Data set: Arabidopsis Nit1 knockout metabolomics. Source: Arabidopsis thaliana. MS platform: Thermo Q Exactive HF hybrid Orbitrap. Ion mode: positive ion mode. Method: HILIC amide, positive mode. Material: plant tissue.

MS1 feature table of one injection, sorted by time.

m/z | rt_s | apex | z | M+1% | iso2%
88.0758 | 47 | 4.0e6 | - | - | -
61.0399 | 47 | 1.6e6 | - | - | -
92.0370 | 48 | 1.1e6 | - | - | -
102.1279 | 49 | 4.0e6 | - | - | -
88.0758 | 49 | 3.9e6 | - | - | -
146.0636 | 50 | 3.5e6 | - | - | -
610.1850 | 52 | 1.3e6 | 1 | 54 | 37
647.4594 | 52 | 1.1e6 | 1 | 44 | 10
680.4813 | 52 | 6.8e6 | 1 | 48 | 10
608.5256 | 53 | 5.8e6 | 1 | 42 | -
419.3161 | 53 | 4.0e6 | 1 | 26 | -
146.0636 | 53 | 3.0e6 | - | - | -
610.5411 | 53 | 2.9e6 | 1 | 39 | 9
518.3695 | 53 | 2.1e6 | 1 | 30 | -
629.4548 | 53 | 1.3e6 | 1 | 39 | -
630.5097 | 53 | 8.9e5 | - | - | -
628.1956 | 53 | 8.4e5 | 1 | 59 | 47
149.0235 | 54 | 1.8e6 | 1 | 14 | -
61.0400 | 54 | 9.7e5 | - | - | -
279.1595 | 54 | 6.5e6 | 1 | 17 | -
144.9823 | 54 | 2.6e6 | - | - | -
364.2699 | 54 | 2.3e6 | 1 | 18 | -
259.1909 | 54 | 1.2e6 | 1 | 12 | -
347.2433 | 54 | 9.5e5 | - | - | -
269.2480 | 54 | 8.3e5 | - | - | -
607.2923 | 55 | 1.9e6 | 1 | 40 | 11
231.1594 | 55 | 1.4e6 | - | - | -
229.1803 | 55 | 1.2e6 | 1 | 14 | -
227.2009 | 55 | 2.1e6 | 1 | 14 | -
267.1724 | 55 | 1.4e6 | - | - | -
160.0759 | 56 | 2.8e6 | 1 | 11 | -
338.3422 | 56 | 4.2e6 | 1 | 24 | -
236.1132 | 56 | 4.0e6 | 1 | 7 | -
130.0501 | 56 | 1.7e6 | - | - | -
871.5740 | 56 | 1.5e6 | 1 | 57 | -
230.1754 | 56 | 1.4e6 | 1 | 10 | -
277.1286 | 56 | 1.3e6 | - | - | -
256.1547 | 56 | 1.2e6 | - | - | -
92.0370 | 56 | 1.2e6 | - | - | -
159.0654 | 56 | 1.0e6 | - | - | -
195.1383 | 56 | 8.9e5 | - | - | -
187.1266 | 57 | 5.1e6 | - | - | -
228.1962 | 57 | 5.1e6 | 1 | 13 | -
244.1911 | 57 | 3.6e6 | 1 | 13 | -
208.1700 | 57 | 1.5e6 | - | - | -
209.1540 | 57 | 1.2e6 | - | - | -
235.1479 | 57 | 1.1e6 | - | - | -
95.0493 | 57 | 8.3e5 | - | - | -
158.1542 | 57 | 6.0e6 | 1 | 9 | -
237.0696 | 57 | 2.6e6 | 1 | 10 | -
118.0653 | 57 | 1.8e6 | - | - | -
247.2271 | 57 | 9.2e5 | - | - | -
192.1385 | 58 | 2.3e6 | 1 | 14 | -
223.0539 | 58 | 2.2e6 | - | - | -
202.1441 | 58 | 1.7e6 | 1 | 9 | -
176.0709 | 58 | 1.6e6 | - | - | -
146.9805 | 58 | 1.3e6 | - | - | -
167.1069 | 58 | 1.1e6 | 1 | 14 | -
172.1698 | 58 | 1.1e6 | - | - | -
185.1175 | 58 | 1.0e6 | - | - | -
191.1644 | 58 | 1.0e6 | 1 | 11 | 16
88.0758 | 58 | 3.8e6 | - | - | -
144.9824 | 58 | 2.8e6 | - | - | -
239.1281 | 58 | 2.6e6 | 1 | 14 | -
332.2801 | 58 | 1.8e6 | 1 | 20 | -
163.0756 | 58 | 1.8e6 | - | - | -
130.0653 | 58 | 1.2e6 | - | - | -
153.0912 | 58 | 8.5e5 | 1 | 10 | -
217.1073 | 59 | 4.0e6 | 1 | 10 | -
205.0975 | 59 | 3.6e6 | 1 | 10 | -
177.1488 | 59 | 3.5e6 | 1 | 10 | -
183.0780 | 59 | 2.2e6 | 1 | 7 | 4
234.1340 | 59 | 1.9e6 | 1 | 10 | -
169.0862 | 59 | 1.1e6 | - | - | -
73.0648 | 60 | 1.4e6 | - | - | -
422.3747 | 60 | 9.3e5 | 1 | 31 | -
201.0661 | 60 | 1.1e6 | - | - | -
228.0870 | 60 | 9.2e5 | - | - | -
305.0958 | 60 | 9.0e5 | - | - | -
197.1175 | 60 | 8.8e5 | 1 | 15 | -
131.1068 | 61 | 7.5e6 | 1 | 8 | 2
73.0649 | 61 | 5.5e6 | 1 | 4 | -
258.1340 | 61 | 2.5e6 | - | - | -
554.5152 | 61 | 2.1e6 | 1 | 42 | -
118.0653 | 61 | 1.9e6 | - | - | -
291.0802 | 61 | 1.5e6 | - | - | -
256.2275 | 61 | 1.5e6 | - | - | -
225.9783 | 61 | 1.4e6 | - | - | -
116.0530 | 61 | 1.3e6 | - | - | -
117.0912 | 61 | 1.0e6 | - | - | -
189.1488 | 61 | 8.9e5 | - | - | -
257.2228 | 61 | 8.8e5 | - | - | -
107.0704 | 61 | 8.8e5 | - | - | -
109.1013 | 61 | 1.2e6 | - | - | -
149.0600 | 61 | 1.1e6 | - | - | -
201.0485 | 61 | 9.6e5 | - | - | -
211.0969 | 61 | 8.1e5 | - | - | -
180.1597 | 62 | 5.1e6 | 1 | 8 | -
266.1522 | 62 | 2.3e6 | - | - | -
250.1782 | 62 | 2.2e6 | - | - | -
